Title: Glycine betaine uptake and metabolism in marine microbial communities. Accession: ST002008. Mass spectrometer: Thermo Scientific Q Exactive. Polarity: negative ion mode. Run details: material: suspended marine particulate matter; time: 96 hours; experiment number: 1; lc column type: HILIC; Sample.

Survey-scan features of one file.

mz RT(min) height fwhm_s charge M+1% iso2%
116.927 0.08 2.9e7 23 - - -
61.987 0.08 1.2e7 9 1 1 -
80.964 0.08 1.1e7 4 - - -
107.035 0.08 3.6e6 5 - - -
83.024 0.08 3.0e6 6 - - -
86.024 0.08 1.3e6 28 - - -
68.013 0.08 1.3e6 5 - - -
122.035 0.08 1.2e6 4 - - -
131.035 0.08 1.1e6 4 - - -
136.051 0.08 1.0e6 6 - - -
82.029 0.08 9.6e5 4 - - -
88.003 0.08 7.2e5 4 - - -
135.944 0.12 1.3e7 4 - - -
137.940 0.12 5.0e6 4 - - -
114.935 0.12 3.2e6 4 - - -
88.039 0.12 1.3e6 4 - - -
109.941 0.12 8.2e5 4 - - -
60.983 0.13 8.0e5 8 - - -
60.008 0.15 3.8e6 22 - - -
283.264 0.15 1.3e6 163 1 24 -
75.008 0.18 1.6e6 9 - - -
82.040 0.20 7.5e5 9 - - -
61.114 0.23 8.5e5 84 - - -
212.075 0.25 1.2e8 19 1 10 4
156.012 0.25 8.9e6 121 1 7 -
60.988 0.25 6.7e6 49 - - -
210.059 0.25 7.2e5 15 - - -
106.040 0.26 5.7e6 8 - - -
107.035 0.26 1.5e6 8 - - -
60.983 0.26 1.3e6 11 - - -
60.982 0.31 6.4e5 7 - - -
194.905 0.31 6.2e5 44 - - -
61.000 0.34 1.1e6 15 - - -
60.983 0.49 1.4e6 32 - - -
106.040 0.50 6.2e6 4 - - -
107.035 0.50 2.2e6 4 - - -
132.056 0.50 1.4e6 4 - - -
91.029 0.50 7.1e5 9 - - -
61.001 0.52 9.2e5 4 - - -
94.979 0.55 9.0e5 40 - - -
65.013 0.55 6.9e5 4 - - -
61.001 0.58 1.4e6 24 - - -
60.984 0.58 8.2e5 7 - - -
61.001 0.72 8.4e5 8 - - -
60.870 0.80 6.3e5 11 - - -
60.870 0.90 7.0e5 7 - - -
60.008 0.91 1.9e6 85 - - -
60.983 0.98 1.3e6 11 - - -
61.987 0.99 2.7e6 13 - - -
106.040 1.03 6.1e6 5 1 6 -
83.024 1.03 1.6e6 5 - - -
107.035 1.03 1.5e6 5 - - -
109.040 1.03 1.0e6 5 - - -
82.040 1.03 7.4e5 4 - - -
91.029 1.03 7.4e5 4 - - -
145.051 1.03 6.7e5 6 - - -
60.988 1.09 6.8e6 36 - - -
61.001 1.10 1.4e6 41 - - -
94.979 1.14 1.0e6 91 - - -
60.983 1.20 1.3e6 9 - - -
107.035 1.23 1.1e6 9 - - -
82.040 1.23 6.4e5 7 - - -
106.040 1.25 4.8e6 7 - - -
132.056 1.25 9.2e5 9 - - -
60.996 1.26 6.9e6 56 - - -
106.040 1.41 4.3e6 6 - - -
60.983 1.42 1.5e6 16 - - -
60.996 1.48 6.3e6 17 - - -
61.987 1.48 2.7e6 26 - - -
106.040 1.50 7.5e6 4 1 5 -
107.035 1.50 2.1e6 4 - - -
83.024 1.50 1.9e6 6 - - -
109.040 1.50 1.4e6 6 - - -
82.040 1.50 9.2e5 6 - - -
91.029 1.50 8.1e5 9 - - -
145.051 1.50 8.1e5 6 - - -
132.056 1.50 7.5e5 6 - - -
60.983 1.53 1.1e6 5 - - -
107.035 1.63 1.7e6 4 - - -
109.040 1.63 9.4e5 10 - - -
60.870 1.64 7.6e5 7 - - -
60.988 1.72 6.5e6 7 - - -
60.983 1.74 1.3e6 11 - - -
91.029 1.74 6.4e5 15 - - -
61.987 1.75 2.5e6 9 - - -
60.870 1.77 7.5e5 7 - - -
106.040 1.80 6.7e6 4 - - -
132.056 1.80 1.1e6 5 - - -
61.995 1.88 8.8e6 4 - - -
60.983 1.88 1.1e6 8 - - -
247.170 1.90 2.1e6 7 1 18 -
116.927 1.91 3.2e6 8 - - -
293.176 1.93 1.2e6 8 1 19 -
60.870 1.93 7.8e5 11 - - -
289.181 1.94 7.3e5 8 1 23 -
333.208 1.96 1.1e6 15 1 25 -
199.170 1.97 1.5e6 8 - - -
60.996 1.99 6.7e6 19 - - -
116.927 2.02 2.9e6 49 - - -
60.870 2.02 7.8e5 11 - - -
171.138 2.07 1.9e6 7 - - -
106.040 2.08 5.6e6 5 1 7 -
109.040 2.08 1.0e6 5 - - -
91.029 2.08 7.5e5 8 - - -
145.051 2.08 6.8e5 6 - - -
157.123 2.13 7.0e6 8 1 11 -
61.987 2.15 2.5e6 4 - - -
60.983 2.17 1.4e6 19 - - -
60.988 2.23 6.9e6 32 - - -
143.107 2.25 3.5e6 8 1 9 -
207.012 2.25 6.6e5 8 - - -
60.870 2.26 7.0e5 8 - - -
351.218 2.33 8.6e5 13 1 19 -
60.992 2.39 6.6e8 186 - - -
61.987 2.39 2.5e6 35 - - -
60.008 2.41 2.2e6 36 - - -
129.091 2.41 1.6e6 7 - - -
75.008 2.42 1.5e6 514 - - -
62.996 2.44 7.5e6 186 - - -
60.983 2.44 1.3e6 10 - - -
80.964 2.44 1.1e6 194 - - -
156.012 2.45 7.1e6 417 - - -
61.001 2.50 1.4e6 4 - - -
60.870 2.51 7.7e5 22 - - -
60.983 2.53 1.3e6 13 - - -
60.988 2.54 6.4e6 8 - - -
106.040 2.58 4.1e6 7 - - -
107.035 2.58 1.2e6 5 - - -
109.040 2.58 8.0e5 5 - - -
60.996 2.64 7.0e6 30 - - -
115.075 2.64 6.5e6 6 1 7 -
83.024 2.64 1.6e6 8 - - -
60.983 2.65 1.3e6 11 - - -
131.070 2.67 7.9e5 6 - - -
91.021 2.68 6.1e6 6 - - -
173.118 2.70 8.7e5 4 - - -
167.087 2.70 8.2e5 4 - - -
60.988 2.71 7.7e6 36 - - -
209.045 2.71 1.6e6 5 - - -
237.124 2.71 1.3e6 5 - - -
101.060 2.71 1.3e6 4 - - -
357.062 2.73 9.9e5 4 1 19 -
121.029 2.73 6.3e5 9 - - -
60.870 2.79 8.3e5 6 - - -
61.114 2.79 8.1e5 29 - - -
61.000 2.84 1.5e6 13 - - -
60.008 2.87 1.7e6 7 - - -
116.927 2.90 2.1e6 29 - - -
124.990 2.90 7.6e5 23 - - -
61.000 2.93 1.3e6 32 - - -
60.983 2.96 1.3e6 10 - - -
132.056 2.98 8.3e5 11 - - -
60.870 3.04 7.1e5 8 - - -
60.983 3.12 1.3e6 5 - - -
60.870 3.12 6.8e5 6 - - -
60.008 3.15 2.1e6 49 - - -
60.983 3.18 1.3e6 9 - - -
61.995 3.22 9.0e6 4 - - -
106.040 3.28 5.1e6 5 - - -
61.987 3.31 2.6e6 37 - - -
60.983 3.34 1.3e6 20 - - -
106.040 3.40 6.4e6 6 1 5 -
107.035 3.40 1.5e6 6 - - -
132.056 3.40 8.3e5 6 - - -
83.024 3.42 2.2e6 4 - - -
109.040 3.42 1.4e6 4 - - -
82.040 3.42 1.1e6 3 - - -
91.029 3.42 9.0e5 5 - - -
145.051 3.42 7.4e5 7 - - -
60.983 3.44 1.5e6 8 - - -
61.001 3.47 1.1e6 6 - - -
60.988 3.48 6.5e6 19 - - -
129.060 3.48 4.2e6 16 1 6 -
61.001 3.50 1.5e6 74 - - -
255.233 3.53 1.4e6 446 - - -
60.996 3.58 7.3e6 86 - - -
60.870 3.69 7.0e5 14 - - -
61.001 3.70 1.2e6 4 - - -
106.040 3.72 8.7e6 4 1 4 -
107.035 3.72 2.4e6 4 - - -
94.979 3.72 1.1e6 94 - - -
120.056 3.72 8.9e5 5 - - -
91.029 3.72 8.0e5 6 - - -
145.051 3.72 7.3e5 5 - - -
105.045 3.72 7.0e5 3 - - -
60.008 3.77 1.8e6 20 - - -
60.983 3.80 1.4e6 15 - - -
106.040 3.85 5.0e6 6 - - -
107.035 3.85 1.0e6 6 - - -
109.040 3.85 9.7e5 6 - - -
60.981 3.85 7.4e5 4 - - -
60.983 3.86 1.3e6 13 - - -
61.003 3.92 7.9e5 4 - - -
60.992 3.95 6.6e8 208 1 0 1
115.025 4.13 1.9e6 4 - - -
60.870 4.19 8.3e5 13 - - -
60.983 4.21 1.5e6 12 - - -
114.935 4.22 6.4e5 21 - - -
115.026 4.24 3.5e6 12 1 5 -
114.019 4.24 2.0e6 14 - - -
116.927 4.24 1.7e6 16 - - -
61.000 4.24 1.4e6 32 - - -
107.035 4.30 8.9e5 8 - - -
109.040 4.30 8.0e5 6 - - -
65.013 4.30 6.6e5 7 - - -
60.983 4.33 1.4e6 13 - - -
94.979 4.33 1.2e6 44 - - -
126.904 4.36 4.0e6 9 - - -
115.026 4.40 1.4e6 6 - - -
60.996 4.43 6.5e6 8 - - -
83.024 4.47 1.5e6 7 - - -
106.040 4.54 7.2e6 4 1 5 -
107.035 4.54 2.2e6 4 - - -
132.056 4.54 1.2e6 4 - - -
145.051 4.54 9.0e5 5 - - -
91.029 4.54 7.1e5 4 - - -
130.040 4.54 6.3e5 7 - - -
61.987 4.55 1.8e7 20 - - -
209.949 4.55 1.0e6 9 1 15 18
146.965 4.58 1.2e6 25 - - -
60.983 4.63 1.4e6 11 - - -
60.983 4.66 1.4e6 8 - - -
60.870 4.68 7.4e5 5 - - -
61.001 4.77 1.3e6 9 - - -
60.870 4.77 7.2e5 9 - - -
114.935 4.79 6.4e5 28 - - -
337.906 4.88 1.3e6 289 - - -
60.980 4.88 6.6e5 5 - - -
61.987 4.95 4.1e6 23 - - -
93.000 4.95 6.6e5 17 - - -
106.040 4.96 5.0e6 4 - - -
107.035 4.96 1.7e6 4 - - -
132.056 4.96 1.1e6 4 - - -
60.996 5.02 7.7e6 123 - - -
71.013 5.10 8.6e5 35 - - -
60.983 5.15 1.4e6 18 - - -
116.927 5.15 1.3e6 74 - - -
61.002 5.15 7.4e5 4 - - -
61.114 5.20 9.2e5 10 - - -
60.870 5.20 8.7e5 17 - - -
61.001 5.21 1.3e6 14 - - -
60.983 5.24 1.4e6 8 - - -
179.087 5.27 2.5e6 34 1 9 -
106.040 5.32 3.2e6 6 1 6 -
60.983 5.32 1.2e6 8 - - -
107.035 5.32 7.5e5 7 - - -
60.983 5.43 1.5e6 19 - - -
136.040 5.49 4.4e6 22 1 6 -
60.967 5.49 6.3e5 5 - - -
134.046 5.54 1.0e6 25 - - -
94.980 5.57 3.7e6 46 - - -
60.967 5.57 7.4e5 8 - - -
60.870 5.58 6.5e5 6 - - -
61.000 5.69 1.4e6 27 - - -
60.870 5.69 7.9e5 6 - - -
60.870 5.82 7.5e5 9 - - -
60.008 5.83 2.3e6 121 1 8 -
60.988 5.85 6.5e6 33 - - -
60.983 5.86 1.4e6 13 - - -
132.056 5.86 1.1e6 4 - - -
172.007 5.86 7.6e5 20 - - -
106.040 5.88 6.3e6 3 1 6 -
107.035 5.88 1.8e6 3 - - -
109.040 5.88 9.7e5 5 - - -
145.051 5.88 7.1e5 3 - - -
91.029 5.88 7.0e5 4 - - -
82.040 5.88 6.6e5 4 - - -
92.024 5.88 6.4e5 6 - - -
60.982 5.94 6.4e5 8 - - -
106.040 6.00 3.9e6 5 - - -
107.035 6.00 9.0e5 5 - - -
83.024 6.02 1.2e6 7 - - -
109.040 6.02 7.2e5 6 - - -
60.870 6.02 7.0e5 5 - - -
65.013 6.02 6.4e5 4 - - -
114.935 6.03 6.3e5 16 - - -
89.023 6.19 8.3e5 40 - - -
60.870 6.21 7.7e5 4 - - -
106.040 6.28 2.3e6 6 - - -
60.967 6.28 6.4e5 6 - - -
60.983 6.37 1.3e6 16 - - -
60.983 6.46 1.3e6 7 - - -
61.002 6.46 8.4e5 6 - - -
132.056 6.47 1.1e6 6 - - -
114.935 6.49 6.2e5 13 - - -
60.870 6.52 7.6e5 13 - - -
60.983 6.55 1.3e6 10 - - -
60.008 6.63 1.8e6 24 - - -
60.870 6.66 8.1e5 8 - - -
60.983 6.69 1.3e6 8 - - -
61.001 6.74 1.0e6 7 - - -
106.040 6.77 1.0e7 5 1 4 -
107.035 6.77 2.8e6 4 - - -
83.024 6.77 2.1e6 5 - - -
109.040 6.77 1.6e6 4 - - -
132.056 6.77 1.5e6 4 - - -
145.051 6.77 1.2e6 4 - - -
82.040 6.77 1.2e6 4 - - -
91.029 6.77 9.9e5 4 - - -
65.013 6.77 8.8e5 6 - - -
92.024 6.77 8.5e5 5 - - -
136.051 6.77 6.7e5 5 - - -
121.051 6.77 6.7e5 4 - - -
148.051 6.77 6.6e5 4 - - -
133.051 6.77 6.5e5 5 - - -
120.056 6.77 6.5e5 4 - - -
163.062 6.77 6.3e5 5 - - -
60.996 6.78 7.6e6 8 - - -
61.987 6.78 2.5e6 34 - - -
60.988 6.88 7.0e6 46 - - -
61.000 6.91 1.4e6 28 - - -
107.035 6.94 1.7e6 4 - - -
132.056 6.94 1.2e6 4 - - -
60.996 6.99 7.2e6 11 - - -
94.980 7.02 2.2e6 58 - - -
126.986 7.04 7.3e5 33 - - -
60.983 7.05 1.3e6 14 - - -
60.992 7.12 6.6e8 151 - - -
60.983 7.15 1.4e6 22 - - -
60.870 7.20 7.7e5 15 - - -
272.972 7.20 6.9e5 30 - - -
60.988 7.23 6.7e6 45 1 2 -
124.990 7.26 1.5e7 34 - - -
116.927 7.26 2.0e6 5 - - -
107.035 7.28 8.8e5 5 - - -
62.996 7.31 7.6e6 150 - - -
60.008 7.36 2.3e6 94 - - -
61.001 7.36 1.4e6 6 - - -
60.983 7.42 1.5e6 8 - - -
60.870 7.42 6.7e5 6 - - -
107.035 7.50 8.9e5 9 - - -
109.040 7.50 7.5e5 8 - - -
60.996 7.51 7.7e6 68 - - -
60.870 7.56 7.6e5 13 - - -
142.916 7.60 4.1e6 36 - - -
78.918 7.65 2.9e7 31 - - -
140.918 7.65 3.8e6 38 - - -
128.034 7.65 2.1e6 24 1 9 -
178.843 7.65 1.8e6 30 - - -
262.739 7.65 1.2e6 12 1 17 102
305.679 7.65 7.8e5 53 - - -
80.916 7.68 3.5e7 32 - - -
180.841 7.68 1.9e6 30 - - -
303.681 7.68 1.4e6 59 - - -
60.983 7.69 1.3e6 7 - - -
180.826 7.72 1.2e6 28 - - -
184.822 7.72 1.1e6 28 - - -
283.130 7.78 1.4e6 17 - - -
182.824 7.81 2.3e6 27 - - -
60.983 7.81 1.3e6 7 - - -
106.040 7.90 3.7e6 12 1 5 -
107.035 7.90 1.1e6 11 - - -
132.056 7.90 8.7e5 4 - - -
60.870 7.93 6.7e5 18 - - -
61.000 7.99 1.4e6 13 - - -
122.084 7.99 8.3e5 17 - - -
184.085 8.04 1.1e6 13 - - -
61.001 8.04 1.1e6 7 - - -
60.984 8.05 1.2e6 5 - - -
128.034 8.08 1.9e6 15 1 6 -
60.988 8.10 6.8e6 53 1 2 -
60.983 8.10 1.3e6 5 - - -
60.983 8.19 1.3e6 4 - - -
60.870 8.25 6.9e5 11 - - -
106.040 8.28 5.8e6 4 1 3 -
107.035 8.28 2.0e6 4 - - -
132.056 8.28 1.2e6 4 - - -
145.051 8.28 7.2e5 4 - - -
248.973 8.39 5.4e7 12 1 2 -
61.001 8.39 1.2e6 6 - - -
166.054 8.39 1.2e6 514 - - -
60.996 8.41 6.7e6 49 1 3 -
61.001 8.44 1.4e6 15 - - -
61.995 8.49 1.0e7 360 - - -
60.983 8.49 1.4e6 13 - - -
60.008 8.56 2.2e6 27 - - -
169.833 8.63 8.2e5 19 - - -
167.836 8.64 6.6e5 25 - - -
134.894 8.69 2.1e6 49 - - -
60.983 8.69 1.3e6 16 - - -
107.035 8.69 1.1e6 8 - - -
132.056 8.69 1.0e6 8 - - -
109.040 8.69 7.4e5 17 - - -
136.891 8.71 7.5e5 41 - - -
61.001 8.72 1.2e6 26 - - -
153.039 8.76 1.0e6 17 - - -
61.114 8.76 6.9e5 18 - - -
60.870 8.76 6.8e5 10 - - -
197.807 8.77 1.7e6 5 - - -
92.927 8.77 1.3e6 13 - - -
157.907 8.82 9.7e5 23 1 11 -
131.889 8.90 8.5e5 18 - - -
60.008 8.95 1.6e6 21 1 6 -
155.910 8.95 1.1e6 31 - - -
132.867 8.95 9.2e5 51 - - -
106.040 8.96 5.7e6 10 1 5 -
61.987 8.96 1.9e6 11 - - -
107.035 8.96 1.5e6 9 - - -
132.056 8.96 1.2e6 5 - - -
129.892 8.96 8.5e5 30 - - -
